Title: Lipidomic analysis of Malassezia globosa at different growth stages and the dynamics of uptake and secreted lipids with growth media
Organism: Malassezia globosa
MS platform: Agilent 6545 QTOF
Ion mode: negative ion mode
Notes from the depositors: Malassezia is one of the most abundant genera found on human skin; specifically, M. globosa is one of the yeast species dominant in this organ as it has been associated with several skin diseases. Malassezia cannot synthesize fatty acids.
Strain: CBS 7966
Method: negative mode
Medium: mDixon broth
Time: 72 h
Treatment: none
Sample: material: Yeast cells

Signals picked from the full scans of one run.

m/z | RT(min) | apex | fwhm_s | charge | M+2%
219.028 | 19.47 | 1.1e3 | 20 | - | -
162.007 | 19.49 | 1.5e3 | 3 | - | -
714.581 | 19.49 | 1.7e3 | 7 | - | -
712.580 | 19.50 | 1.3e3 | 6 | - | -
173.009 | 19.50 | 9.3e2 | 4 | - | -
784.568 | 19.51 | 1.9e3 | 6 | 1 | -
560.329 | 19.51 | 8.9e2 | 11 | - | -
517.321 | 19.52 | 2.0e3 | 27 | - | -
782.566 | 19.52 | 2.0e3 | 6 | - | -
177.001 | 19.52 | 1.2e3 | 3 | - | -
218.053 | 19.52 | 9.3e2 | 4 | - | -
176.020 | 19.52 | 8.9e2 | 3 | - | -
247.061 | 19.52 | 8.8e2 | 13 | - | -
982.990 | 19.54 | 1.8e3 | 14 | - | -
335.013 | 19.54 | 1.4e3 | 3 | - | -
249.021 | 19.54 | 1.2e3 | 5 | - | -
172.831 | 19.54 | 1.1e3 | 11 | - | -
532.318 | 19.55 | 1.5e3 | 16 | - | -
561.328 | 19.55 | 9.5e2 | 10 | - | -
1163.165 | 19.55 | 9.3e2 | 5 | - | -
504.322 | 19.55 | 9.9e2 | 28 | - | -
491.320 | 19.56 | 8.7e2 | 4 | - | -
461.331 | 19.56 | 1.1e3 | 9 | - | -
415.321 | 19.57 | 1.8e3 | 25 | - | -
170.833 | 19.57 | 1.5e3 | 3 | - | -
761.600 | 19.57 | 1.1e3 | 4 | - | -
206.014 | 19.58 | 1.1e3 | 6 | - | -
559.329 | 19.60 | 1.7e3 | 21 | - | -
1422.341 | 19.60 | 8.9e2 | 3 | - | -
444.321 | 19.60 | 8.9e2 | 12 | - | -
1379.354 | 19.60 | 1.6e3 | 4 | - | -
116.928 | 19.60 | 1.5e3 | 5 | - | -
1425.345 | 19.60 | 1.4e3 | 4 | 1 | 45
1423.344 | 19.60 | 1.3e3 | 4 | - | -
1478.354 | 19.60 | 1.2e3 | 4 | - | -
128.999 | 19.60 | 1.1e3 | 5 | - | -
460.332 | 19.60 | 1.1e3 | 7 | - | -
1279.103 | 19.61 | 1.0e3 | 15 | - | -
1397.342 | 19.61 | 9.7e2 | 3 | - | -
414.312 | 19.61 | 8.9e2 | 2 | - | -
1380.352 | 19.62 | 1.9e3 | 4 | - | -
429.303 | 19.62 | 1.6e3 | 11 | - | -
1479.351 | 19.62 | 1.2e3 | 5 | 1 | -
1455.339 | 19.62 | 1.2e3 | 6 | - | -
216.015 | 19.62 | 9.8e2 | 5 | - | -
462.333 | 19.62 | 9.6e2 | 6 | - | -
1448.345 | 19.62 | 1.8e3 | 4 | - | -
1424.344 | 19.62 | 1.2e3 | 4 | - | -
1437.346 | 19.62 | 1.1e3 | 4 | - | -
132.868 | 19.62 | 1.0e3 | 16 | - | -
174.024 | 19.62 | 9.7e2 | 5 | - | -
186.956 | 19.64 | 1.1e3 | 6 | - | -
116.920 | 19.64 | 9.7e2 | 3 | - | -
461.329 | 19.65 | 1.3e3 | 3 | - | -
175.021 | 19.65 | 9.8e2 | 5 | - | -
168.836 | 19.66 | 9.4e2 | 13 | - | -
607.460 | 19.66 | 1.0e3 | 12 | - | -
340.202 | 19.66 | 8.7e2 | 4 | - | -
474.314 | 19.68 | 1.1e3 | 2 | - | -
219.029 | 19.68 | 9.7e2 | 9 | - | -
309.175 | 19.68 | 9.3e2 | 21 | - | -
1423.289 | 19.69 | 1.3e3 | 5 | 1 | -
232.012 | 19.69 | 1.6e3 | 7 | - | -
339.328 | 19.69 | 1.1e3 | 2 | - | -
297.048 | 19.70 | 1.2e3 | 5 | - | -
1306.301 | 19.70 | 1.7e3 | 4 | 1 | 69
447.314 | 19.70 | 1.3e3 | 7 | - | -
1305.299 | 19.70 | 1.0e3 | 7 | - | -
191.000 | 19.71 | 1.3e3 | 3 | - | -
105.017 | 19.71 | 1.2e3 | 2 | - | -
290.055 | 19.72 | 1.0e3 | 4 | - | -
713.623 | 19.72 | 8.9e2 | 14 | - | -
261.005 | 19.72 | 8.9e2 | 2 | - | -
559.330 | 19.72 | 1.1e3 | 8 | - | -
204.000 | 19.73 | 1.1e3 | 6 | - | -
186.007 | 19.74 | 1.6e3 | 11 | - | -
291.051 | 19.74 | 1.4e3 | 4 | - | -
543.317 | 19.74 | 1.1e3 | 10 | - | -
218.052 | 19.74 | 1.0e3 | 7 | - | -
160.008 | 19.74 | 9.1e2 | 3 | - | -
415.315 | 19.76 | 1.3e3 | 7 | - | -
128.998 | 19.76 | 8.8e2 | 8 | - | -
457.299 | 19.77 | 1.1e3 | 9 | - | -
1421.304 | 19.77 | 9.1e2 | 2 | - | -
142.925 | 19.79 | 8.8e2 | 8 | - | -
102.005 | 19.80 | 1.4e3 | 5 | - | -
297.154 | 19.81 | 1.1e3 | 10 | - | -
128.002 | 19.81 | 9.7e2 | 4 | - | -
144.053 | 19.82 | 8.9e2 | 5 | - | -
257.938 | 19.83 | 1.2e3 | 8 | - | -
542.322 | 19.84 | 1.2e3 | 5 | - | -
147.009 | 19.86 | 1.7e3 | 7 | - | -
428.308 | 19.86 | 9.9e2 | 4 | - | -
112.006 | 19.87 | 1.4e3 | 2 | - | -
202.019 | 19.88 | 1.8e3 | 4 | - | -
104.001 | 19.89 | 1.2e3 | 2 | - | -
175.873 | 19.89 | 1.1e3 | 4 | - | -
909.189 | 19.91 | 1.1e3 | 4 | - | -
176.020 | 19.91 | 9.7e2 | 3 | - | -
472.318 | 19.91 | 8.8e2 | 2 | - | -
149.009 | 19.92 | 1.6e3 | 6 | - | -
167.038 | 19.92 | 9.2e2 | 4 | - | -
1610.379 | 19.92 | 1.2e3 | 4 | - | -
458.317 | 19.92 | 9.1e2 | 12 | - | -
1279.101 | 19.93 | 9.1e2 | 5 | - | -
461.330 | 19.94 | 1.4e3 | 8 | - | -
156.014 | 19.94 | 1.1e3 | 3 | - | -
1543.383 | 19.94 | 1.0e3 | 4 | 1 | -
909.685 | 19.94 | 9.5e2 | 4 | 2 | -
415.307 | 19.94 | 1.1e3 | 5 | - | -
1547.383 | 19.94 | 1.1e3 | 4 | - | -
224.029 | 19.94 | 1.1e3 | 5 | - | -
1628.375 | 19.94 | 9.6e2 | 3 | 1 | -
142.925 | 19.94 | 9.4e2 | 2 | - | -
166.042 | 19.95 | 1.5e3 | 3 | - | -
1569.384 | 19.95 | 1.3e3 | 4 | 1 | -
315.078 | 19.95 | 1.1e3 | 5 | - | -
297.049 | 19.95 | 1.5e3 | 5 | - | -
566.383 | 19.95 | 9.0e2 | 11 | - | -
340.204 | 19.98 | 9.1e2 | 7 | - | -
192.014 | 19.99 | 9.8e2 | 6 | - | -
175.021 | 20.00 | 1.1e3 | 3 | - | -
189.022 | 20.01 | 1.0e3 | 6 | - | -
490.313 | 20.01 | 9.7e2 | 5 | - | -
1500.161 | 20.02 | 8.9e2 | 8 | - | -
500.311 | 20.04 | 8.8e2 | 15 | - | -
146.012 | 20.08 | 1.3e3 | 3 | - | -
461.331 | 20.08 | 1.1e3 | 6 | - | -
559.319 | 20.10 | 9.2e2 | 4 | - | -
309.175 | 20.10 | 1.2e3 | 5 | - | -
142.925 | 20.10 | 1.0e3 | 4 | - | -
217.014 | 20.11 | 1.4e3 | 2 | - | -
558.332 | 20.11 | 9.7e2 | 11 | - | -
501.321 | 20.11 | 9.5e2 | 4 | - | -
249.021 | 20.11 | 9.2e2 | 1 | - | -
148.007 | 20.12 | 9.3e2 | 4 | - | -
174.007 | 20.14 | 1.7e3 | 13 | - | -
1359.326 | 20.17 | 1.0e3 | 4 | - | -
756.627 | 20.18 | 9.3e2 | 21 | - | -
1360.327 | 20.19 | 9.5e2 | 6 | 1 | -
161.005 | 20.20 | 8.9e2 | 9 | - | -
128.001 | 20.20 | 1.1e3 | 4 | - | -
219.028 | 20.20 | 1.1e3 | 8 | - | -
503.322 | 20.21 | 9.4e2 | 21 | - | -
339.329 | 20.21 | 9.3e2 | 11 | - | -
163.003 | 20.22 | 1.2e3 | 17 | - | -
129.002 | 20.22 | 8.8e2 | 3 | - | -
172.831 | 20.22 | 9.5e2 | 6 | - | -
502.325 | 20.23 | 9.5e2 | 8 | - | -
177.001 | 20.23 | 9.4e2 | 5 | - | -
530.321 | 20.23 | 2.0e3 | 11 | - | -
186.956 | 20.23 | 9.7e2 | 18 | - | -
247.062 | 20.23 | 9.4e2 | 5 | - | -
160.891 | 20.23 | 9.1e2 | 3 | - | -
175.021 | 20.25 | 8.8e2 | 16 | - | -
558.327 | 20.25 | 9.3e2 | 5 | - | -
559.328 | 20.26 | 1.4e3 | 25 | - | -
1441.189 | 20.26 | 1.2e3 | 13 | - | -
203.016 | 20.27 | 1.6e3 | 9 | - | -
206.015 | 20.27 | 1.2e3 | 2 | - | -
173.007 | 20.28 | 9.0e2 | 9 | - | -
1440.192 | 20.28 | 9.6e2 | 11 | - | -
532.320 | 20.29 | 1.2e3 | 24 | - | -
558.334 | 20.30 | 1.3e3 | 2 | - | -
458.317 | 20.30 | 1.2e3 | 6 | - | -
190.019 | 20.31 | 1.6e3 | 3 | - | -
461.331 | 20.31 | 1.6e3 | 15 | - | -
157.014 | 20.33 | 1.8e3 | 32 | - | -
1453.371 | 20.33 | 1.3e3 | 5 | 1 | -
490.318 | 20.33 | 1.1e3 | 10 | - | -
1553.373 | 20.33 | 1.0e3 | 5 | 1 | -
415.320 | 20.34 | 1.8e3 | 28 | - | -
1456.370 | 20.35 | 1.5e3 | 4 | 1 | 55
1554.369 | 20.35 | 8.8e2 | 4 | - | -
132.013 | 20.35 | 1.6e3 | 11 | - | -
1497.363 | 20.35 | 1.1e3 | 4 | 1 | 100
257.938 | 20.35 | 9.3e2 | 16 | - | -
557.370 | 20.36 | 1.1e3 | 12 | - | -
1552.374 | 20.36 | 1.0e3 | 4 | - | -
1455.373 | 20.36 | 1.7e3 | 5 | - | -
756.628 | 20.36 | 1.1e3 | 18 | - | -
234.027 | 20.37 | 1.4e3 | 9 | - | -
235.023 | 20.37 | 1.1e3 | 4 | - | -
770.622 | 20.37 | 9.0e2 | 3 | - | -
518.320 | 20.38 | 8.9e2 | 4 | - | -
321.212 | 20.39 | 9.3e2 | 7 | - | -
429.304 | 20.40 | 1.5e3 | 14 | 1 | -
172.830 | 20.40 | 1.1e3 | 2 | - | -
281.249 | 20.40 | 9.8e2 | 7 | - | -
247.062 | 20.40 | 9.1e2 | 5 | - | -
161.004 | 20.40 | 8.8e2 | 3 | - | -
201.022 | 20.41 | 8.8e2 | 6 | - | -
248.971 | 20.42 | 1.2e3 | 8 | - | -
460.333 | 20.42 | 1.0e3 | 4 | - | -
149.005 | 20.43 | 1.3e3 | 7 | - | -
235.023 | 20.44 | 1.0e3 | 7 | - | -
216.016 | 20.44 | 9.0e2 | 4 | - | -
142.924 | 20.45 | 8.8e2 | 4 | - | -
1493.313 | 20.46 | 1.3e3 | 7 | - | -
558.334 | 20.46 | 8.8e2 | 7 | - | -
118.996 | 20.46 | 1.4e3 | 12 | - | -
1494.315 | 20.47 | 1.9e3 | 5 | 1 | 90
113.003 | 20.47 | 1.5e3 | 4 | - | -
371.067 | 20.47 | 1.5e3 | 5 | - | -
312.173 | 20.48 | 1.2e3 | 3 | - | -
1218.136 | 20.51 | 1.1e3 | 5 | - | -
725.644 | 20.52 | 1.4e3 | 3 | - | -
104.002 | 20.52 | 1.1e3 | 2 | - | -
500.311 | 20.52 | 8.8e2 | 6 | - | -
399.312 | 20.52 | 1.0e3 | 2 | - | -
161.004 | 20.53 | 9.7e2 | 9 | - | -
297.048 | 20.55 | 1.4e3 | 4 | - | -
248.972 | 20.55 | 9.1e2 | 10 | - | -
134.865 | 20.55 | 1.0e3 | 5 | - | -
1617.403 | 20.56 | 1.1e3 | 4 | - | -
783.563 | 20.56 | 1.0e3 | 15 | - | -
224.029 | 20.56 | 9.6e2 | 4 | - | -
104.021 | 20.56 | 9.2e2 | 6 | - | -
218.053 | 20.56 | 1.6e3 | 5 | - | -
1643.401 | 20.56 | 9.4e2 | 4 | 1 | -
447.314 | 20.57 | 1.5e3 | 11 | - | -
191.000 | 20.57 | 1.2e3 | 6 | - | -
944.698 | 20.57 | 1.8e3 | 4 | 2 | -
232.013 | 20.57 | 1.7e3 | 9 | - | -
474.315 | 20.57 | 1.5e3 | 6 | - | -
1645.406 | 20.57 | 1.4e3 | 3 | 1 | 67
1621.405 | 20.57 | 1.1e3 | 4 | 1 | 46
339.328 | 20.57 | 8.9e2 | 3 | - | -
284.270 | 20.58 | 1.4e3 | 3 | - | -
1684.396 | 20.58 | 1.3e3 | 4 | - | -
1618.404 | 20.58 | 1.3e3 | 4 | 1 | -
290.055 | 20.58 | 1.2e3 | 8 | - | -
457.300 | 20.58 | 1.7e3 | 10 | - | -
415.307 | 20.58 | 1.4e3 | 5 | - | -
315.078 | 20.58 | 1.4e3 | 4 | - | -
115.001 | 20.58 | 1.3e3 | 9 | - | -
166.041 | 20.58 | 1.2e3 | 3 | - | -
260.007 | 20.58 | 1.1e3 | 7 | - | -
233.009 | 20.59 | 2.0e3 | 7 | - | -
429.268 | 20.59 | 1.1e3 | 9 | - | -
275.057 | 20.59 | 9.6e2 | 9 | - | -
202.002 | 20.59 | 9.0e2 | 2 | - | -
202.998 | 20.60 | 1.2e3 | 8 | - | -
247.061 | 20.60 | 1.0e3 | 3 | - | -
204.000 | 20.61 | 1.8e3 | 7 | - | -
105.017 | 20.61 | 1.3e3 | 9 | - | -
128.002 | 20.61 | 1.3e3 | 4 | - | -
813.600 | 20.61 | 9.4e2 | 11 | - | -
291.052 | 20.61 | 1.4e3 | 6 | - | -
261.005 | 20.61 | 1.1e3 | 7 | - | -
186.007 | 20.63 | 1.7e3 | 9 | - | -
297.154 | 20.63 | 9.8e2 | 5 | - | -
444.321 | 20.67 | 1.1e3 | 12 | - | -
321.213 | 20.68 | 8.8e2 | 2 | - | -
490.317 | 20.69 | 1.1e3 | 8 | - | -
415.308 | 20.69 | 1.3e3 | 2 | - | -
475.306 | 20.70 | 8.7e2 | 2 | - | -
462.314 | 20.71 | 1.1e3 | 7 | - | -
533.319 | 20.71 | 8.8e2 | 5 | - | -
543.318 | 20.72 | 1.4e3 | 26 | - | -
205.053 | 20.72 | 1.0e3 | 3 | - | -
1175.779 | 20.73 | 1.3e3 | 68 | - | -
219.028 | 20.77 | 1.1e3 | 12 | - | -
234.026 | 20.77 | 8.7e2 | 12 | - | -
218.928 | 20.78 | 1.5e3 | 24 | - | -
559.326 | 20.78 | 1.1e3 | 12 | - | -
186.957 | 20.79 | 9.0e2 | 8 | - | -
172.830 | 20.81 | 9.7e2 | 5 | - | -
204.000 | 20.82 | 9.0e2 | 4 | - | -
189.022 | 20.82 | 9.2e2 | 8 | - | -
248.960 | 20.84 | 1.2e3 | 3 | - | -
118.996 | 20.87 | 1.2e3 | 5 | - | -
309.175 | 20.87 | 9.6e2 | 13 | - | -
248.971 | 20.87 | 9.0e2 | 9 | - | -
957.970 | 20.88 | 9.8e2 | 3 | - | -
247.061 | 20.89 | 1.0e3 | 12 | - | -
461.330 | 20.89 | 1.3e3 | 4 | - | -
235.023 | 20.90 | 8.9e2 | 7 | - | -
335.013 | 20.91 | 1.3e3 | 2 | - | -
1027.873 | 20.91 | 9.7e2 | 3 | - | -
157.011 | 20.91 | 1.4e3 | 9 | - | -
163.003 | 20.93 | 1.3e3 | 8 | - | -
1433.343 | 20.93 | 1.0e3 | 4 | - | -
490.314 | 20.93 | 1.2e3 | 4 | - | -
173.007 | 20.93 | 8.8e2 | 3 | - | -
157.015 | 20.94 | 1.2e3 | 11 | - | -
559.324 | 20.95 | 1.0e3 | 2 | - | -
487.352 | 20.96 | 1.8e3 | 6 | - | -
415.308 | 20.96 | 1.4e3 | 3 | - | -
339.328 | 20.96 | 1.0e3 | 7 | - | -
490.319 | 20.96 | 1.4e3 | 21 | - | -
501.308 | 20.97 | 1.3e3 | 6 | - | -
149.005 | 20.97 | 1.0e3 | 7 | - | -
218.031 | 20.97 | 9.4e2 | 6 | - | -
206.014 | 20.97 | 9.6e2 | 5 | - | -
326.189 | 20.98 | 1.5e3 | 5 | - | -
113.003 | 20.99 | 1.4e3 | 3 | - | -
1028.872 | 20.99 | 9.8e2 | 15 | - | -
139.007 | 21.00 | 1.6e3 | 14 | - | -
532.317 | 21.00 | 9.4e2 | 7 | - | -
1527.392 | 21.00 | 1.1e3 | 4 | 1 | -
1596.383 | 21.01 | 1.7e3 | 4 | - | -
1573.382 | 21.01 | 9.3e2 | 3 | 1 | 63
265.148 | 21.02 | 1.4e3 | 4 | - | -
825.630 | 21.02 | 1.3e3 | 41 | - | -
1572.383 | 21.03 | 1.0e3 | 3 | - | -
453.290 | 21.03 | 1.4e3 | 7 | - | -
116.928 | 21.04 | 1.7e3 | 6 | - | -
461.329 | 21.04 | 1.6e3 | 7 | - | -
248.971 | 21.05 | 8.9e2 | 10 | - | -
294.182 | 21.05 | 1.1e3 | 11 | - | -
559.330 | 21.05 | 1.0e3 | 9 | - | -
190.019 | 21.07 | 1.1e3 | 11 | - | -
186.957 | 21.07 | 1.1e3 | 9 | - | -
415.320 | 21.08 | 1.7e3 | 32 | - | -
172.830 | 21.08 | 1.0e3 | 2 | - | -
559.322 | 21.08 | 9.0e2 | 4 | - | -
297.245 | 21.09 | 1.0e3 | 2 | - | -
118.899 | 21.09 | 8.8e2 | 2 | - | -
193.012 | 21.09 | 8.8e2 | 2 | - | -
713.623 | 21.09 | 9.4e2 | 27 | - | -
145.049 | 21.10 | 1.4e3 | 2 | - | -
532.320 | 21.10 | 9.8e2 | 33 | - | -
558.331 | 21.10 | 9.0e2 | 24 | - | -
824.633 | 21.11 | 1.0e3 | 32 | - | -
205.052 | 21.11 | 1.0e3 | 6 | - | -
487.354 | 21.12 | 1.9e3 | 4 | - | -
157.012 | 21.12 | 1.2e3 | 12 | - | -
593.131 | 21.12 | 1.0e3 | 5 | - | -
321.211 | 21.12 | 8.9e2 | 3 | - | -
756.628 | 21.13 | 1.3e3 | 7 | - | -
529.321 | 21.13 | 9.0e2 | 4 | - | -
340.204 | 21.13 | 1.1e3 | 7 | - | -
428.308 | 21.13 | 8.8e2 | 18 | - | -
983.206 | 21.13 | 8.7e2 | 6 | 2 | -
462.314 | 21.14 | 1.7e3 | 5 | - | -
149.008 | 21.14 | 1.5e3 | 4 | - | -
224.029 | 21.14 | 1.4e3 | 4 | - | -
1691.421 | 21.14 | 1.0e3 | 5 | 1 | -
142.924 | 21.14 | 9.8e2 | 4 | - | -
297.244 | 21.14 | 9.8e2 | 5 | - | -
1758.418 | 21.14 | 9.3e2 | 4 | - | -
167.038 | 21.14 | 9.0e2 | 9 | - | -
1571.334 | 21.15 | 1.2e3 | 6 | - | -
298.048 | 21.15 | 9.5e2 | 4 | - | -
297.048 | 21.15 | 1.9e3 | 7 | - | -
1720.420 | 21.15 | 1.2e3 | 4 | 1 | 56
166.041 | 21.16 | 1.0e3 | 7 | - | -
530.321 | 21.17 | 1.6e3 | 39 | - | -
371.067 | 21.17 | 1.4e3 | 6 | - | -
172.009 | 21.17 | 9.2e2 | 9 | - | -
128.998 | 21.17 | 1.7e3 | 2 | - | -
1567.332 | 21.17 | 1.6e3 | 6 | 1 | -
558.329 | 21.18 | 9.0e2 | 5 | - | -
339.328 | 21.18 | 9.0e2 | 3 | - | -
203.016 | 21.19 | 1.3e3 | 7 | - | -
381.233 | 21.20 | 1.1e3 | 6 | - | -
284.269 | 21.20 | 1.0e3 | 18 | - | -
170.832 | 21.20 | 9.0e2 | 10 | - | -
1568.343 | 21.22 | 8.9e2 | 3 | - | -
501.313 | 21.22 | 8.8e2 | 9 | - | -
175.003 | 21.22 | 1.7e3 | 3 | - | -
429.304 | 21.23 | 1.6e3 | 17 | - | -
234.027 | 21.23 | 9.9e2 | 6 | - | -
206.014 | 21.23 | 9.3e2 | 6 | - | -
559.328 | 21.24 | 1.1e3 | 13 | - | -
557.369 | 21.25 | 1.0e3 | 6 | - | -
559.311 | 21.25 | 1.0e3 | 5 | - | -
134.865 | 21.25 | 9.5e2 | 8 | - | -
190.019 | 21.25 | 1.6e3 | 5 | - | -
248.968 | 21.25 | 9.0e2 | 6 | - | -
192.014 | 21.26 | 9.4e2 | 4 | - | -
558.321 | 21.26 | 9.3e2 | 1 | - | -
147.009 | 21.28 | 1.7e3 | 3 | - | -
297.154 | 21.28 | 1.3e3 | 2 | - | -
513.328 | 21.28 | 1.1e3 | 6 | - | -
218.032 | 21.28 | 1.0e3 | 9 | - | -
257.938 | 21.28 | 9.6e2 | 5 | - | -
826.632 | 21.29 | 1.1e3 | 3 | - | -
149.004 | 21.30 | 1.1e3 | 6 | - | -
312.172 | 21.32 | 8.8e2 | 4 | - | -
115.001 | 21.32 | 1.4e3 | 7 | - | -
543.317 | 21.33 | 1.4e3 | 12 | - | -
201.055 | 21.33 | 9.9e2 | 8 | - | -
294.183 | 21.33 | 9.0e2 | 7 | - | -
474.315 | 21.33 | 1.8e3 | 8 | - | -
472.317 | 21.33 | 1.7e3 | 9 | - | -
165.000 | 21.33 | 1.4e3 | 3 | - | -
157.015 | 21.34 | 1.4e3 | 4 | - | -
1499.158 | 21.34 | 1.3e3 | 5 | 1 | -
104.021 | 21.34 | 1.3e3 | 4 | - | -
248.960 | 21.34 | 9.2e2 | 3 | - | -
202.999 | 21.34 | 1.2e3 | 3 | - | -
418.325 | 21.35 | 1.7e3 | 4 | - | -
275.056 | 21.35 | 1.5e3 | 8 | - | -
157.012 | 21.35 | 1.3e3 | 5 | - | -
471.334 | 21.35 | 9.3e2 | 9 | - | -
313.079 | 21.35 | 1.9e3 | 5 | - | -
297.048 | 21.35 | 1.5e3 | 3 | - | -
501.362 | 21.35 | 1.5e3 | 4 | 1 | -
